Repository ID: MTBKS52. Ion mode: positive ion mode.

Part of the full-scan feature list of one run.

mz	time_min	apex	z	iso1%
595.605	17.61	5.5e1	-	-
521.480	17.61	3.4e1	-	-
740.704	17.61	3.1e1	-	-
781.198	17.61	2.8e1	-	-
473.363	17.61	2.6e1	-	-
556.467	17.61	2.6e1	-	-
401.947	17.61	2.0e1	-	-
528.442	17.61	1.9e1	-	-
265.970	17.61	6.2e1	-	-
591.572	17.61	5.4e1	-	-
544.479	17.61	2.5e1	-	-
505.446	17.61	2.1e1	-	-
339.347	17.61	1.9e1	-	-
135.007	17.61	1.6e1	-	-
158.966	17.62	6.1e1	-	-
583.596	17.62	4.0e1	-	-
512.514	17.62	3.5e1	-	-
495.465	17.62	1.9e1	-	-
537.910	17.62	1.8e1	-	-
759.757	17.62	1.7e1	-	-
463.404	17.62	1.3e1	-	-
690.689	17.63	6.5e1	-	-
563.536	17.63	4.8e1	-	-
714.677	17.63	4.3e1	-	-
709.671	17.63	4.0e1	-	-
129.990	17.63	3.8e1	-	-
669.626	17.63	3.8e1	-	-
744.729	17.63	3.4e1	-	-
443.337	17.63	2.9e1	-	-
708.524	17.63	2.4e1	-	-
518.487	17.63	2.2e1	-	-
475.400	17.63	1.2e1	-	-
683.635	17.64	4.0e1	-	-
362.926	17.64	3.2e1	-	-
429.319	17.64	3.2e1	-	-
543.475	17.64	2.4e1	-	-
503.438	17.64	2.3e1	-	-
550.543	17.65	6.4e1	-	-
549.522	17.65	5.1e1	-	-
526.522	17.65	4.5e1	-	-
647.624	17.65	4.4e1	-	-
684.649	17.65	4.2e1	-	-
401.293	17.65	3.8e1	-	-
362.934	17.65	3.4e1	-	-
523.509	17.65	2.7e1	-	-
506.474	17.65	2.7e1	-	-
628.576	17.66	5.6e1	-	-
655.599	17.66	3.6e1	-	-
516.446	17.66	1.9e1	-	-
102.093	17.66	1.8e1	-	-
446.891	17.66	1.8e1	-	-
490.450	17.66	1.5e1	-	-
574.534	17.67	6.2e1	-	-
629.575	17.67	5.3e1	-	-
714.663	17.67	4.5e1	-	-
689.662	17.67	4.1e1	-	-
758.710	17.67	3.2e1	-	-
555.584	17.67	3.1e1	-	-
385.294	17.67	2.8e1	-	-
542.558	17.67	2.4e1	-	-
602.565	17.67	6.5e1	-	-
704.681	17.67	5.9e1	-	-
524.523	17.67	5.0e1	-	-
535.508	17.67	3.8e1	-	-
380.347	17.67	1.3e1	-	-
661.635	17.68	6.3e1	-	-
687.671	17.68	4.4e1	-	-
270.993	17.68	1.2e1	-	-
781.718	17.68	1.0e1	-	-
642.600	17.69	6.0e1	-	-
522.499	17.69	4.5e1	-	-
698.649	17.69	3.8e1	-	-
517.451	17.69	2.5e1	-	-
407.339	17.69	1.5e1	-	-
170.097	17.69	1.3e1	-	-
605.914	17.69	1.3e1	-	-
565.547	17.70	6.3e1	-	-
551.538	17.70	5.3e1	-	-
696.661	17.70	4.8e1	-	-
612.541	17.70	2.8e1	-	-
514.550	17.70	2.3e1	-	-
486.512	17.70	1.5e1	-	-
614.559	17.71	6.2e1	-	-
643.587	17.71	5.1e1	-	-
722.712	17.71	4.0e1	-	-
523.501	17.71	3.3e1	-	-
406.340	17.71	2.9e1	-	-
555.462	17.71	2.1e1	-	-
466.430	17.71	1.8e1	-	-
304.973	17.71	1.8e1	-	-
537.518	17.72	4.6e1	-	-
599.522	17.72	4.5e1	-	-
597.623	17.72	4.5e1	-	-
399.311	17.72	2.7e1	-	-
480.466	17.72	2.4e1	-	-
380.336	17.72	1.9e1	-	-
100.112	17.72	1.3e1	-	-
538.536	17.72	6.5e1	-	-
525.524	17.72	4.8e1	-	-
651.663	17.72	4.5e1	-	-
512.522	17.72	3.8e1	-	-
639.667	17.72	3.6e1	-	-
413.281	17.72	3.1e1	-	-
494.472	17.72	2.9e1	-	-
754.709	17.72	2.2e1	-	-
645.600	17.73	5.6e1	-	-
628.584	17.73	5.4e1	-	-
613.554	17.73	4.1e1	-	-
532.487	17.73	4.1e1	-	-
541.450	17.73	2.1e1	-	-
465.419	17.73	1.6e1	-	-
623.632	17.74	6.5e1	-	-
647.615	17.74	6.0e1	-	-
581.580	17.74	5.8e1	-	-
508.485	17.74	3.3e1	-	-
735.720	17.74	2.3e1	-	-
463.396	17.74	1.5e1	-	-
686.644	17.75	6.0e1	-	-
615.555	17.75	5.7e1	-	-
643.599	17.75	5.2e1	-	-
657.611	17.75	5.1e1	-	-
565.553	17.75	5.0e1	-	-
573.511	17.75	4.0e1	-	-
520.489	17.75	3.9e1	-	-
640.580	17.75	3.8e1	-	-
217.108	17.75	3.1e1	-	-
663.467	17.75	3.0e1	-	-
500.521	17.75	2.2e1	-	-
753.673	17.75	1.8e1	-	-
665.669	17.76	6.0e1	-	-
656.607	17.76	6.0e1	-	-
587.529	17.76	5.9e1	-	-
533.486	17.76	3.8e1	-	-
129.991	17.76	3.4e1	-	-
407.342	17.76	1.5e1	-	-
672.643	17.77	6.6e1	1	68
601.545	17.77	6.4e1	-	-
654.628	17.77	6.1e1	-	-
563.528	17.77	5.8e1	-	-
661.628	17.77	5.7e1	-	-
706.718	17.77	5.4e1	-	-
526.530	17.77	5.0e1	-	-
510.507	17.77	4.8e1	-	-
357.270	17.77	4.8e1	-	-
572.521	17.77	4.8e1	-	-
718.714	17.77	4.3e1	1	71
558.500	17.77	4.2e1	-	-
685.620	17.77	3.5e1	-	-
484.390	17.77	3.1e1	-	-
740.707	17.77	3.0e1	-	-
514.538	17.77	1.8e1	-	-
261.130	17.77	1.5e1	-	-
627.556	17.78	5.4e1	-	-
670.624	17.78	5.4e1	-	-
539.534	17.78	4.9e1	-	-
683.636	17.78	3.1e1	-	-
497.479	17.78	2.0e1	-	-
391.290	17.78	1.7e1	-	-
588.557	17.78	5.8e1	-	-
586.518	17.78	4.2e1	-	-
507.467	17.78	3.7e1	-	-
545.482	17.79	4.4e1	-	-
527.865	17.80	3.3e1	-	-
121.963	17.82	6.1e1	-	-
310.894	17.82	5.9e1	-	-
244.897	17.83	4.9e1	-	-
178.994	17.83	3.9e1	-	-
139.927	17.83	3.2e1	-	-
117.938	17.83	2.0e1	-	-
126.965	17.84	3.8e1	-	-
420.796	17.84	3.6e1	-	-
201.013	17.85	5.6e1	-	-
284.919	17.86	3.1e1	-	-
165.988	17.87	5.6e1	-	-
370.840	17.87	4.7e1	-	-
341.822	17.87	4.2e1	-	-
171.991	17.87	3.8e1	-	-
253.911	17.88	5.4e1	-	-
353.842	17.88	3.8e1	-	-
212.884	17.88	2.2e1	-	-
253.907	17.88	5.7e1	-	-
425.766	17.88	4.0e1	-	-
412.758	17.88	2.4e1	-	-
426.757	17.88	1.6e1	-	-
536.635	17.88	1.2e1	-	-
493.755	17.88	1.0e1	-	-
174.958	17.89	5.3e1	-	-
429.745	17.89	2.3e1	-	-
214.891	17.90	2.0e1	-	-
199.982	17.91	5.7e1	-	-
294.867	17.91	3.0e1	-	-
138.965	17.92	1.7e1	-	-
112.523	17.92	1.2e1	-	-
201.009	17.93	5.1e1	-	-
156.971	17.93	5.0e1	-	-
420.796	17.93	3.8e1	-	-
163.993	17.93	2.5e1	-	-
140.995	17.93	2.3e1	-	-
261.880	17.93	1.2e1	-	-
110.522	17.94	4.4e1	-	-
153.987	17.94	2.7e1	-	-
148.476	17.94	1.1e1	-	-
102.510	17.94	1.1e1	-	-
196.000	17.94	9.1e0	-	-
275.893	17.94	5.9e1	-	-
494.813	17.94	3.7e1	-	-
358.812	17.94	2.3e1	-	-
137.993	17.94	2.2e1	-	-
109.024	17.94	1.8e1	-	-
171.995	17.95	6.0e1	-	-
112.962	17.95	5.9e1	-	-
169.980	17.95	5.9e1	-	-
131.974	17.95	3.0e1	-	-
163.998	17.95	2.6e1	-	-
109.021	17.96	1.9e1	-	-
122.964	17.96	1.2e1	-	-
306.897	17.96	1.2e1	-	-
304.898	17.97	4.5e1	-	-
512.834	17.97	3.7e1	-	-
201.011	17.98	5.2e1	-	-
167.987	17.98	1.2e1	-	-
126.964	17.99	3.6e1	-	-
117.938	17.99	2.7e1	-	-
285.895	17.99	1.7e1	-	-
218.871	17.99	1.1e1	-	-
512.823	17.99	3.6e1	-	-
185.923	17.99	2.2e1	-	-
111.519	17.99	1.5e1	-	-
359.804	17.99	9.7e0	-	-
245.870	18.00	1.3e1	-	-
358.818	18.00	1.2e1	-	-
184.986	18.01	3.6e1	-	-
183.989	18.01	3.1e1	-	-
153.001	18.01	1.9e1	-	-
406.799	18.02	3.6e1	-	-
146.977	18.02	2.5e1	-	-
272.889	18.02	1.0e1	-	-
108.965	18.02	9.1e0	-	-
185.990	18.03	2.3e1	-	-
158.004	18.03	1.9e1	-	-
273.897	18.03	1.4e1	-	-
513.844	18.03	1.0e1	-	-
206.429	18.04	1.1e1	-	-
172.952	18.04	1.0e1	-	-
143.965	18.05	4.1e1	-	-
276.905	18.05	3.1e1	-	-
176.976	18.05	1.7e1	-	-
478.729	18.05	1.4e1	-	-
156.001	18.06	3.3e1	-	-
480.720	18.06	3.0e1	-	-
131.933	18.07	2.0e1	-	-
597.651	18.07	1.9e1	-	-
144.989	18.07	1.9e1	-	-
137.980	18.07	1.6e1	-	-
263.874	18.08	5.1e1	-	-
218.870	18.08	1.2e1	-	-
146.981	18.09	1.7e1	-	-
117.965	18.10	1.3e1	-	-
259.892	18.10	4.5e1	-	-
525.712	18.10	1.9e1	-	-
244.875	18.11	2.9e1	-	-
303.895	18.12	4.2e1	-	-
481.722	18.15	1.9e1	-	-
318.802	18.16	3.8e1	-	-
247.873	18.16	2.4e1	-	-
597.656	18.16	1.6e1	-	-
126.969	18.16	1.6e1	-	-
139.004	18.16	1.4e1	-	-
235.871	18.16	1.3e1	-	-
169.979	18.17	1.3e1	-	-
276.897	18.18	3.4e1	-	-
263.873	18.19	5.1e1	-	-
145.934	18.19	4.3e1	-	-
480.725	18.19	2.6e1	-	-
171.998	18.19	1.9e1	-	-
117.937	18.20	2.2e1	-	-
124.963	18.20	1.2e1	-	-
114.969	18.21	5.5e1	-	-
140.957	18.21	2.3e1	-	-
410.781	18.21	9.1e0	-	-
126.965	18.22	1.7e1	-	-
193.927	18.22	1.3e1	-	-
143.963	18.23	4.8e1	-	-
112.959	18.23	2.8e1	-	-
100.513	18.23	2.2e1	-	-
305.895	18.24	2.1e1	-	-
218.871	18.24	1.9e1	-	-
259.891	18.25	3.5e1	-	-
115.967	18.27	3.7e1	-	-
276.897	18.27	2.1e1	-	-
480.718	18.27	1.6e1	-	-
248.869	18.27	1.0e1	-	-
112.962	18.28	3.2e1	-	-
453.788	18.28	2.1e1	-	-
111.024	18.28	2.1e1	-	-
235.872	18.28	1.8e1	-	-
100.936	18.29	1.2e1	-	-
186.958	18.30	5.3e1	-	-
217.863	18.30	1.3e1	-	-
363.801	18.33	3.0e1	-	-
156.967	18.34	1.1e1	-	-
142.963	18.37	5.4e1	-	-
131.976	18.38	1.1e1	-	-
139.965	18.39	5.4e1	-	-
163.946	18.39	1.2e1	-	-
186.961	18.40	5.2e1	-	-
154.998	18.40	3.2e1	-	-
408.794	18.40	3.0e1	-	-
141.001	18.40	9.1e0	-	-
363.796	18.42	2.4e1	-	-
139.970	18.43	4.9e1	-	-
217.863	18.43	1.3e1	-	-
100.934	18.45	2.3e1	-	-
154.966	18.45	1.6e1	-	-
129.041	18.45	1.0e1	-	-
241.887	18.46	1.6e1	-	-
140.958	18.46	1.2e1	-	-
146.936	18.48	1.7e1	-	-
276.903	18.48	1.3e1	-	-
130.971	18.52	6.1e1	-	-
125.970	18.53	9.7e0	-	-
100.936	18.55	2.1e1	-	-
184.987	18.56	1.1e1	-	-
115.968	18.57	1.6e1	-	-
140.961	18.58	1.2e1	-	-
246.872	18.60	2.8e1	-	-
100.932	18.60	2.4e1	-	-
112.960	18.61	1.7e1	-	-
145.934	18.62	4.0e1	-	-
163.944	18.63	1.5e1	-	-
115.973	18.65	1.4e1	-	-
102.096	18.66	1.4e1	-	-
363.798	18.66	1.4e1	-	-
114.965	18.67	1.7e1	-	-
107.952	18.70	2.0e1	-	-
146.943	18.71	2.8e1	-	-
142.962	18.71	3.6e1	-	-
111.974	18.73	1.3e1	-	-
263.864	18.79	1.6e1	-	-
142.966	18.81	3.6e1	-	-
107.954	18.82	2.2e1	-	-
155.003	18.82	1.3e1	-	-
246.872	18.82	2.3e1	-	-
235.880	18.84	1.4e1	-	-
111.030	18.86	9.5e0	-	-
139.966	18.87	2.7e1	-	-
163.941	18.87	1.9e1	-	-
102.092	18.87	1.5e1	-	-
186.965	18.88	2.6e1	-	-
258.882	18.88	2.5e1	-	-
246.862	18.90	1.7e1	-	-
117.939	18.92	5.2e1	-	-
107.952	18.92	1.9e1	-	-
143.962	18.93	4.2e1	-	-
100.934	18.93	2.6e1	-	-
263.870	18.93	1.7e1	-	-
156.975	18.95	1.0e1	-	-
163.944	18.96	2.0e1	-	-
408.788	18.99	1.5e1	-	-
258.889	19.01	2.2e1	-	-
143.959	19.03	3.5e1	-	-
145.936	19.04	6.1e1	-	-
241.890	19.04	1.5e1	-	-
114.967	19.04	1.2e1	-	-
263.869	19.05	1.4e1	-	-
139.027	19.06	1.3e1	-	-
186.961	19.08	3.1e1	-	-
163.944	19.08	1.6e1	-	-
145.930	19.09	4.3e1	-	-
146.936	19.09	2.6e1	-	-
262.864	19.11	1.3e1	-	-
135.946	19.12	5.0e1	-	-
107.954	19.13	2.2e1	-	-
118.944	19.14	6.5e1	-	-
143.958	19.14	3.1e1	-	-
258.892	19.18	1.6e1	-	-
102.093	19.19	1.9e1	-	-
135.950	19.20	4.8e1	-	-
195.916	19.20	1.0e1	-	-
235.873	19.26	1.1e1	-	-
139.959	19.27	1.4e1	-	-
143.961	19.28	2.6e1	-	-
186.962	19.29	2.8e1	-	-
143.965	19.30	3.3e1	-	-
102.091	19.30	1.5e1	-	-
408.799	19.31	1.1e1	-	-
141.001	19.31	1.1e1	-	-
139.967	19.33	1.5e1	-	-
258.893	19.34	1.5e1	-	-
142.965	19.36	2.1e1	-	-
158.968	19.38	5.1e1	-	-
102.095	19.42	2.0e1	-	-
